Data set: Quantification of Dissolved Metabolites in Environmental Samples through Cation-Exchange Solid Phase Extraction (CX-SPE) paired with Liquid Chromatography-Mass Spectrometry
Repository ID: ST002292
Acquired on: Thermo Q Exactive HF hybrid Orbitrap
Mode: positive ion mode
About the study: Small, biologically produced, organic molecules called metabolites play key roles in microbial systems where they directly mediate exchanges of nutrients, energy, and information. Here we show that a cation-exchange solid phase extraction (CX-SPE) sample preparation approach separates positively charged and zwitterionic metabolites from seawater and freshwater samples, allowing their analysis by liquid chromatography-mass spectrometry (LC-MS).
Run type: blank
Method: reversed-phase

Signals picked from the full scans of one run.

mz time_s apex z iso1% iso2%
231.995 54 1.1e5 - - -
184.969 54 1.1e5 - - -
126.998 54 1.0e5 - - -
124.040 54 2.8e5 - - -
173.100 54 2.7e5 - - -
226.053 54 2.2e5 - - -
162.007 54 2.1e5 - - -
90.948 54 1.8e5 - - -
151.073 54 1.6e5 - - -
138.091 54 1.5e5 - - -
187.094 54 1.5e5 - - -
130.123 54 1.3e5 - - -
169.083 54 1.3e5 - - -
100.025 54 1.3e5 - - -
98.097 54 1.2e5 - - -
110.009 54 1.2e5 - - -
104.107 54 1.1e5 - - -
120.057 54 8.7e4 - - -
170.060 54 8.2e4 - - -
174.051 54 7.5e4 - - -
233.112 54 5.8e4 - - -
204.027 55 2.4e5 - - -
165.055 55 2.0e5 - - -
121.065 55 1.8e5 - - -
142.004 55 1.7e5 - - -
194.042 55 1.7e5 - - -
125.060 55 1.3e5 - - -
138.055 55 1.2e5 - - -
196.038 55 1.0e5 - - -
165.058 55 9.8e4 - - -
223.258 55 9.2e4 - - -
114.055 55 7.1e4 - - -
129.055 55 7.0e4 - - -
219.004 55 3.0e5 - - -
246.110 55 2.8e5 - - -
195.031 55 2.7e5 - - -
292.048 55 2.6e5 - - -
200.994 55 2.6e5 - - -
110.060 55 2.6e5 - - -
119.025 55 2.4e5 - - -
233.010 55 2.4e5 - - -
293.054 55 2.2e5 - - -
165.533 55 2.0e5 - - -
217.998 55 1.7e5 - - -
190.003 55 1.7e5 - - -
139.075 55 1.6e5 - - -
194.025 55 1.5e5 - - -
232.004 55 1.5e5 - - -
137.035 55 1.1e5 - - -
228.105 55 9.4e4 - - -
225.022 55 2.9e5 - - -
115.038 55 2.9e5 - - -
248.038 55 2.9e5 - - -
399.092 55 2.7e5 - - -
240.123 55 2.6e5 - - -
115.047 55 2.6e5 - - -
98.012 55 2.5e5 - - -
295.051 55 2.3e5 - - -
308.050 55 2.2e5 - - -
176.538 55 2.0e5 - - -
241.014 55 2.0e5 - - -
282.051 55 2.0e5 - - -
318.067 55 1.9e5 - - -
255.052 55 1.9e5 - - -
281.062 55 1.8e5 - - -
232.036 55 1.8e5 - - -
177.041 55 1.7e5 - - -
98.025 55 1.6e5 - - -
204.009 55 1.5e5 - - -
137.082 55 1.4e5 - - -
246.042 55 1.3e5 - - -
221.032 55 1.1e5 - - -
118.521 55 1.0e5 - - -
183.021 55 8.6e4 - - -
93.058 55 6.9e4 - - -
218.005 55 2.7e5 - - -
193.023 55 2.7e5 - - -
207.012 55 2.4e5 - - -
229.044 55 2.2e5 - - -
206.054 55 2.2e5 - - -
259.032 55 2.1e5 - - -
201.026 55 2.0e5 - - -
209.021 55 1.9e5 - - -
244.095 55 1.8e5 - - -
122.535 55 1.5e5 - - -
447.078 55 1.4e5 - - -
135.044 55 1.3e5 - - -
222.984 55 1.3e5 - - -
374.089 55 1.2e5 - - -
280.055 55 1.2e5 - - -
204.066 55 1.1e5 - - -
305.040 55 1.0e5 - - -
310.013 55 9.4e4 - - -
223.110 55 8.9e4 - - -
113.028 55 8.8e4 - - -
166.086 55 8.2e4 - - -
169.086 55 6.8e4 - - -
191.034 55 6.8e4 - - -
513.055 55 6.3e4 - - -
154.086 55 6.1e4 - - -
114.045 55 5.6e4 - - -
132.066 55 5.5e4 - - -
187.030 56 2.7e5 - - -
161.006 56 2.5e5 - - -
208.061 56 2.3e5 - - -
443.057 56 1.8e5 - - -
162.546 56 1.6e5 - - -
184.028 56 1.5e5 - - -
152.057 56 1.5e5 - - -
192.016 56 1.5e5 - - -
207.044 56 1.4e5 - - -
233.043 56 1.3e5 - - -
328.106 56 1.3e5 - - -
311.095 56 1.1e5 - - -
182.032 56 1.1e5 - - -
193.065 56 1.0e5 - - -
206.037 56 8.9e4 - - -
275.076 56 8.8e4 - - -
261.016 56 8.2e4 - - -
257.031 56 8.0e4 - - -
263.003 56 7.8e4 - - -
227.082 56 7.0e4 - - -
186.981 56 5.6e4 - - -
115.539 56 2.4e5 - - -
133.086 56 2.0e5 - - -
210.134 56 1.7e5 - - -
104.031 56 1.7e5 - - -
189.053 56 1.1e5 - - -
119.049 56 1.0e5 - - -
152.071 56 1.0e5 - - -
131.930 56 9.3e4 - - -
240.161 56 8.9e4 - - -
107.071 56 8.7e4 - - -
124.544 56 7.8e4 - - -
367.010 56 7.3e4 - - -
232.061 56 5.9e4 - - -
214.254 56 5.5e4 - - -
201.005 56 5.2e4 - - -
163.075 56 4.7e4 - - -
111.021 56 2.9e5 - - -
182.102 56 2.2e5 - - -
165.076 56 1.9e5 - - -
249.028 56 1.2e5 - - -
213.925 56 8.5e4 - - -
308.017 56 8.2e4 - - -
154.123 56 7.6e4 - - -
150.091 56 7.6e4 - - -
232.120 57 9.8e4 - - -
161.050 57 7.5e4 - - -
103.039 57 7.0e4 - - -
294.000 57 5.6e4 - - -
209.154 57 4.3e4 - - -
141.091 57 2.3e5 - - -
256.176 57 1.5e5 - - -
123.055 57 6.4e4 - - -
159.102 57 6.3e4 - - -
99.014 57 6.2e4 - - -
247.013 57 5.0e4 - - -
233.100 57 1.8e5 - - -
199.094 57 1.5e5 - - -
149.060 57 8.3e4 - - -
175.097 57 7.0e4 - - -
290.964 57 5.4e4 - - -
130.086 58 2.4e5 - - -
114.965 58 5.9e4 - - -
283.006 58 5.4e4 - - -
253.973 58 5.4e4 - - -
354.033 58 4.9e4 - - -
109.017 58 4.9e4 - - -
201.074 58 4.9e4 - - -
159.000 58 4.7e4 - - -
157.974 58 4.3e4 - - -
167.549 58 2.6e5 - - -
161.081 58 2.2e5 - - -
165.046 58 1.9e5 - - -
109.076 58 1.7e5 - - -
207.054 58 1.7e5 - - -
260.151 58 1.5e5 - - -
221.060 58 1.3e5 - - -
265.090 58 1.0e5 - - -
231.995 58 7.7e4 - - -
124.041 58 7.0e4 - - -
214.907 58 6.6e4 - - -
213.277 58 6.2e4 - - -
392.288 58 4.4e4 - - -
163.003 58 4.3e4 - - -
186.019 58 4.0e4 - - -
230.070 58 2.8e5 - - -
148.523 58 1.6e5 - - -
110.522 58 1.0e5 - - -
92.523 58 8.9e4 - - -
122.055 58 7.5e4 - - -
185.559 58 5.5e4 - - -
164.030 58 5.2e4 - - -
160.987 58 4.9e4 - - -
175.050 59 1.1e5 - - -
98.061 59 1.0e5 - - -
147.990 59 8.2e4 - - -
133.563 59 7.1e4 - - -
130.526 59 6.6e4 - - -
340.072 59 5.1e4 - - -
146.980 59 4.3e4 - - -
190.029 59 4.0e4 - - -
138.034 59 3.8e4 - - -
99.532 59 2.8e5 - - -
130.967 59 1.3e5 - - -
182.081 59 1.1e5 - - -
247.944 59 8.0e4 - - -
237.001 59 7.9e4 - - -
201.034 59 6.6e4 - - -
210.951 59 6.4e4 - - -
125.082 59 6.1e4 - - -
133.968 59 6.0e4 - - -
123.092 59 4.9e4 - - -
261.962 59 4.8e4 - - -
167.070 59 4.2e4 - - -
141.984 59 6.2e4 - - -
171.959 59 5.5e4 - - -
102.532 59 5.4e4 - - -
199.169 59 5.3e4 - - -
158.986 59 5.3e4 - - -
105.034 59 4.9e4 - - -
261.144 59 4.5e4 - - -
178.550 59 4.5e4 - - -
316.099 59 4.1e4 - - -
185.165 60 2.6e5 - - -
298.042 60 9.5e4 - - -
259.966 60 8.8e4 - - -
169.960 60 8.2e4 - - -
153.055 60 6.5e4 - - -
186.185 60 5.6e4 - - -
111.056 60 4.7e4 - - -
160.039 60 4.6e4 - - -
91.028 60 1.3e5 - - -
124.041 60 7.5e4 - - -
183.989 60 7.0e4 - - -
96.961 60 6.4e4 - - -
155.070 60 6.1e4 - - -
179.064 60 4.8e4 - - -
143.011 60 4.7e4 - - -
225.196 60 4.6e4 - - -
169.009 60 4.2e4 - - -
200.165 60 1.9e5 - - -
121.086 60 1.0e5 - - -
268.154 60 7.9e4 - - -
117.960 60 7.7e4 - - -
319.087 60 6.1e4 - - -
114.964 60 6.0e4 - - -
100.012 60 4.7e4 - - -
331.062 60 3.9e4 - - -
233.967 61 2.5e5 - - -
139.075 61 1.5e5 - - -
110.522 61 1.1e5 - - -
158.154 61 7.4e4 - - -
99.014 61 6.8e4 - - -
151.075 61 4.6e4 - - -
139.517 61 4.3e4 - - -
245.916 61 4.2e4 - - -
163.046 61 4.1e4 - - -
432.029 61 3.8e4 - - -
188.564 61 2.4e5 - - -
160.031 61 1.6e5 - - -
145.000 61 1.2e5 - - -
168.050 61 5.2e4 - - -
274.090 61 5.1e4 - - -
97.040 61 4.9e4 - - -
286.942 61 4.6e4 - - -
194.000 61 3.9e4 - - -
255.944 61 2.0e5 - - -
196.016 61 1.0e5 - - -
194.018 61 9.5e4 - - -
174.995 61 4.8e4 - - -
206.154 61 4.2e4 - - -
198.011 61 4.0e4 - - -
111.541 61 7.4e4 - - -
296.971 61 6.9e4 - - -
101.071 61 6.8e4 - - -
273.955 61 5.7e4 - - -
158.981 61 5.0e4 - - -
133.975 61 4.9e4 - - -
111.985 61 3.9e4 - - -
189.112 61 3.8e4 - - -
252.123 62 1.5e5 - - -
112.018 62 1.3e5 - - -
97.969 62 5.0e4 - - -
205.972 62 4.2e4 - - -
138.055 62 3.8e4 - - -
279.030 62 6.2e4 - - -
252.046 62 5.8e4 - - -
103.017 62 5.0e4 - - -
123.049 62 4.9e4 - - -
311.944 62 4.1e4 - - -
186.149 62 1.9e5 - - -
141.034 62 1.9e5 - - -
232.928 62 7.6e4 - - -
214.918 62 5.4e4 - - -
97.077 62 5.1e4 - - -
172.133 62 4.1e4 - - -
188.564 63 2.0e5 - - -
272.092 63 1.2e5 - - -
527.145 63 7.8e4 - - -
116.547 63 5.9e4 - - -
185.559 63 3.9e4 - - -
268.104 63 7.5e4 - - -
302.064 63 5.4e4 - - -
271.917 63 5.0e4 - - -
182.118 63 4.8e4 - - -
196.028 63 1.6e5 - - -
205.029 63 1.6e5 - - -
119.031 63 1.0e5 - - -
179.030 63 9.7e4 - - -
177.034 63 9.5e4 - - -
128.037 63 8.4e4 - - -
228.045 63 6.6e4 - - -
169.085 63 6.2e4 - - -
107.523 63 5.0e4 - - -
125.071 63 4.6e4 - - -
124.076 64 9.1e4 - - -
147.054 64 6.8e4 - - -
102.533 64 5.8e4 - - -
156.063 64 5.6e4 - - -
133.086 64 3.0e5 - - -
99.045 64 2.8e5 - - -
126.044 64 8.9e4 - - -
187.094 64 8.4e4 - - -
153.055 64 8.0e4 - - -
116.529 64 7.7e4 - - -
173.012 64 7.4e4 - - -
165.112 64 5.6e4 - - -
190.058 64 4.4e4 - - -
129.020 64 4.0e4 - - -
177.112 64 2.0e5 - - -
233.079 64 1.5e5 - - -
146.154 64 1.5e5 - - -
137.552 64 1.4e5 - - -
139.075 64 1.4e5 - - -
95.061 64 1.2e5 - - -
169.069 64 1.1e5 - - -
219.081 64 7.9e4 - - -
124.112 64 5.8e4 - - -
291.074 64 5.5e4 - - -
135.548 65 2.3e5 - - -
167.068 65 1.8e5 - - -
211.061 65 1.7e5 - - -
191.092 65 1.4e5 - - -
109.023 65 8.5e4 - - -
341.085 65 8.0e4 - - -
404.137 65 7.7e4 - - -
187.033 65 7.7e4 - - -
103.026 65 6.9e4 - - -
287.043 65 6.8e4 - - -
275.998 65 6.4e4 - - -
128.055 65 5.9e4 - - -
148.551 65 5.7e4 - - -
175.039 65 5.0e4 - - -
323.091 65 5.0e4 - - -
340.007 65 4.7e4 - - -
159.054 65 2.8e5 - - -
260.076 65 2.8e5 - - -
205.044 65 2.7e5 - - -
340.117 65 2.6e5 - - -
272.027 65 2.5e5 - - -
232.583 65 2.4e5 - - -
262.072 65 2.2e5 - - -
144.052 65 2.1e5 - - -
299.091 65 1.9e5 - - -
168.059 65 1.9e5 - - -
235.596 65 1.8e5 - - -
127.058 65 1.7e5 - - -
251.076 65 1.4e5 - - -
246.026 65 1.4e5 - - -
138.566 65 1.4e5 - - -
325.114 65 1.3e5 - - -
137.046 65 1.2e5 - - -
163.097 65 1.1e5 - - -
264.036 65 1.1e5 - - -
250.047 65 1.1e5 - - -
153.057 65 1.1e5 - - -
317.101 65 1.0e5 - - -
223.054 65 9.9e4 - - -
339.089 65 9.9e4 - - -
277.103 65 9.7e4 - - -
303.112 65 9.6e4 - - -
172.102 65 9.4e4 - - -
261.144 65 8.8e4 - - -
376.094 65 8.5e4 - - -
289.030 65 8.5e4 - - -
345.096 65 8.3e4 - - -
248.003 65 8.2e4 - - -
180.069 65 7.8e4 - - -
335.019 65 7.3e4 - - -
297.081 65 7.0e4 - - -
265.055 65 7.0e4 - - -
180.160 65 6.0e4 - - -
244.032 65 4.2e4 - - -
199.181 65 2.2e5 - - -
246.070 65 1.7e5 - - -
221.075 65 1.5e5 - - -
287.052 65 1.3e5 - - -
221.045 65 1.3e5 - - -
